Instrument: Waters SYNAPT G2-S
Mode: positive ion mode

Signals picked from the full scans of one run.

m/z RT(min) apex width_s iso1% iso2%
292.088 2.79 2.0e3 4 - -
190.086 2.79 1.7e3 4 - -
501.173 2.81 6.0e3 4 24 -
107.049 2.81 3.2e3 4 - -
285.148 2.81 2.8e3 4 - -
159.081 2.81 2.5e3 6 - -
147.081 2.81 2.0e3 4 - -
287.091 2.81 1.9e3 4 - -
173.096 2.81 1.2e3 6 - -
369.153 2.81 9.5e2 5 - -
277.142 2.81 6.3e2 4 - -
355.136 2.81 5.8e2 4 - -
279.120 2.81 4.9e2 10 - -
330.227 2.81 4.8e2 11 - -
249.111 2.81 4.5e2 16 - -
397.146 2.81 4.2e2 13 - -
175.148 2.83 2.9e3 4 - -
423.163 2.83 1.8e3 5 - -
239.127 2.83 1.3e3 4 - -
337.037 2.83 1.2e3 11 - -
229.141 2.83 9.6e2 12 - -
153.055 2.83 9.6e2 4 - -
409.184 2.83 8.3e2 3 - -
307.057 2.83 8.0e2 6 - -
351.017 2.83 6.1e2 12 - -
233.154 2.83 3.7e2 33 - -
285.076 2.84 8.3e3 8 19 -
170.118 2.84 7.0e3 4 - -
457.205 2.84 2.6e3 3 - -
237.149 2.84 2.0e3 7 - -
189.128 2.84 2.0e3 4 - -
210.110 2.84 1.8e3 3 - -
255.160 2.84 1.4e3 5 - -
331.173 2.84 1.2e3 6 - -
131.086 2.84 8.5e2 7 - -
396.168 2.84 7.5e2 4 - -
459.220 2.84 6.5e2 3 - -
194.953 2.84 4.8e2 13 - -
473.175 2.84 4.2e2 7 - -
371.168 2.86 2.5e3 5 - -
463.087 2.86 2.0e3 5 - -
287.055 2.86 1.5e3 4 - -
191.106 2.86 1.1e3 4 - -
306.132 2.86 7.4e2 15 - -
141.959 2.86 4.7e2 8 - -
313.109 2.86 3.9e2 8 - -
263.127 2.86 3.7e2 19 - -
268.155 2.88 3.6e3 4 - -
250.144 2.88 3.0e3 4 - -
133.101 2.88 1.9e3 5 - -
290.137 2.88 1.8e3 3 30 -
175.112 2.88 1.6e3 4 - -
315.086 2.88 1.5e3 3 - -
295.187 2.88 1.4e3 6 - -
193.122 2.88 1.1e3 15 - -
429.211 2.88 7.2e2 4 - -
237.111 2.88 5.9e2 12 - -
341.195 2.88 4.5e2 9 - -
362.171 2.88 4.3e2 7 - -
349.137 2.89 8.2e3 4 - -
275.091 2.89 5.3e3 4 - -
331.126 2.89 4.4e3 4 - -
149.060 2.89 3.1e3 4 - -
249.149 2.89 1.7e3 4 - -
257.081 2.89 1.4e3 10 - -
121.065 2.89 1.3e3 4 - -
333.164 2.89 1.2e3 4 - -
152.071 2.89 1.0e3 4 - -
231.139 2.89 9.4e2 4 - -
311.148 2.89 9.2e2 4 - -
365.111 2.89 9.1e2 4 - -
163.040 2.89 8.9e2 6 - -
223.095 2.89 8.4e2 11 - -
353.194 2.89 4.9e2 13 - -
191.071 2.89 4.9e2 6 - -
307.115 2.89 4.3e2 12 - -
175.075 2.89 3.9e2 13 - -
121.102 2.91 7.5e3 4 9 -
427.169 2.91 7.5e3 4 18 13
213.185 2.91 7.1e3 5 13 -
195.174 2.91 6.7e3 4 19 -
389.216 2.91 4.0e3 4 - -
107.086 2.91 3.7e3 4 - -
395.225 2.91 3.7e3 4 24 -
801.385 2.91 3.4e3 3 - -
473.208 2.91 2.9e3 5 - -
235.167 2.91 2.5e3 4 - -
442.129 2.91 2.3e3 5 - -
447.093 2.91 2.3e3 4 - -
135.117 2.91 2.2e3 5 - -
214.086 2.91 2.1e3 6 - -
413.176 2.91 1.8e3 6 - -
443.135 2.91 1.7e3 4 - -
473.168 2.91 1.5e3 4 - -
240.160 2.91 1.3e3 5 - -
149.133 2.91 1.3e3 5 - -
371.206 2.91 1.2e3 6 - -
395.164 2.91 1.1e3 5 - -
137.133 2.91 9.3e2 4 - -
487.196 2.91 8.1e2 4 - -
320.153 2.91 7.4e2 4 - -
281.136 2.91 5.8e2 16 - -
339.139 2.91 5.1e2 8 - -
360.146 2.91 4.9e2 7 - -
281.173 2.91 4.9e2 4 - -
341.137 2.91 4.0e2 4 - -
279.122 2.91 3.7e2 10 - -
170.060 2.93 7.4e3 4 - -
387.163 2.93 6.2e3 6 15 -
267.156 2.93 1.8e3 4 - -
203.128 2.93 1.5e3 8 - -
389.138 2.93 1.5e3 6 - -
285.131 2.93 1.3e3 3 - -
321.167 2.93 1.2e3 9 - -
185.117 2.93 1.1e3 11 - -
139.112 2.93 1.1e3 4 - -
403.133 2.93 1.0e3 6 - -
157.122 2.93 8.0e2 7 - -
382.207 2.93 7.4e2 4 - -
339.177 2.93 5.6e2 13 - -
277.106 2.93 4.2e2 8 - -
125.986 2.93 3.7e2 17 - -
471.090 2.95 5.2e3 5 - -
449.107 2.95 2.8e3 5 - -
103.009 2.95 1.4e3 18 - -
487.062 2.95 1.3e3 5 - -
245.080 2.95 7.4e2 5 - -
144.035 2.95 6.7e2 35 - -
227.071 2.95 5.2e2 10 - -
138.964 2.95 3.6e2 8 - -
226.144 2.96 3.7e3 5 - -
311.161 2.96 2.4e3 4 - -
104.009 2.96 5.1e2 15 - -
130.050 2.99 4.1e3 4 - -
151.076 2.99 3.7e3 5 - -
308.151 2.99 3.1e3 6 - -
349.090 2.99 2.9e3 4 - -
167.107 2.99 2.2e3 7 - -
109.065 2.99 1.4e3 4 - -
207.101 2.99 1.1e3 6 - -
248.130 2.99 8.4e2 5 - -
203.107 2.99 5.3e2 5 - -
225.110 2.99 5.3e2 28 - -
441.208 2.99 4.0e2 7 - -
221.078 2.99 3.7e2 8 - -
186.113 3.01 7.2e3 6 - -
130.065 3.01 6.0e3 3 - -
172.076 3.01 4.0e3 5 13 -
295.152 3.01 1.9e3 6 - -
269.173 3.01 1.8e3 9 24 -
161.098 3.01 7.9e2 6 - -
166.959 3.01 6.8e2 7 - -
195.137 3.01 6.4e2 6 - -
111.081 3.01 5.1e2 9 - -
200.128 3.03 4.4e3 4 16 -
240.121 3.03 3.8e3 4 - -
264.121 3.03 3.1e3 7 - -
612.228 3.03 2.6e3 4 - -
266.138 3.03 2.5e3 9 23 -
116.977 3.03 1.7e3 17 - -
191.143 3.03 1.4e3 4 - -
325.198 3.03 1.2e3 6 - -
125.096 3.03 1.2e3 7 - -
181.123 3.03 8.6e2 7 - -
293.136 3.03 8.6e2 8 - -
144.993 3.03 6.1e2 14 - -
393.187 3.03 5.8e2 9 - -
253.198 3.03 3.8e2 6 - -
447.092 3.04 4.4e3 4 26 -
269.136 3.04 1.3e3 4 - -
209.154 3.04 1.3e3 5 - -
369.152 3.04 1.1e3 7 - -
385.186 3.04 5.6e2 10 - -
121.019 3.04 4.9e2 15 - -
251.162 3.06 5.5e3 4 20 -
237.149 3.06 2.6e3 7 - -
219.138 3.06 1.3e3 5 - -
307.152 3.06 4.8e2 14 - -
457.088 3.08 8.0e3 4 22 -
419.133 3.08 7.6e3 4 - -
123.044 3.08 6.7e3 4 - -
662.158 3.08 6.0e3 3 31 -
308.105 3.08 5.2e3 4 - -
107.050 3.08 3.3e3 4 - -
133.065 3.08 3.3e3 4 - -
309.111 3.08 3.2e3 4 - -
267.101 3.08 2.7e3 4 - -
365.103 3.08 2.2e3 4 - -
479.165 3.08 2.2e3 4 - -
285.112 3.08 2.0e3 4 - -
163.075 3.08 5.2e2 13 - -
266.175 3.08 4.7e2 10 - -
347.134 3.09 7.9e3 4 21 -
669.140 3.09 7.3e3 4 63 -
464.067 3.09 5.8e3 4 - -
465.073 3.09 5.7e3 4 - -
411.155 3.09 4.4e3 3 - -
455.119 3.09 4.3e3 4 - -
391.123 3.09 4.3e3 4 - -
149.060 3.09 3.4e3 5 - -
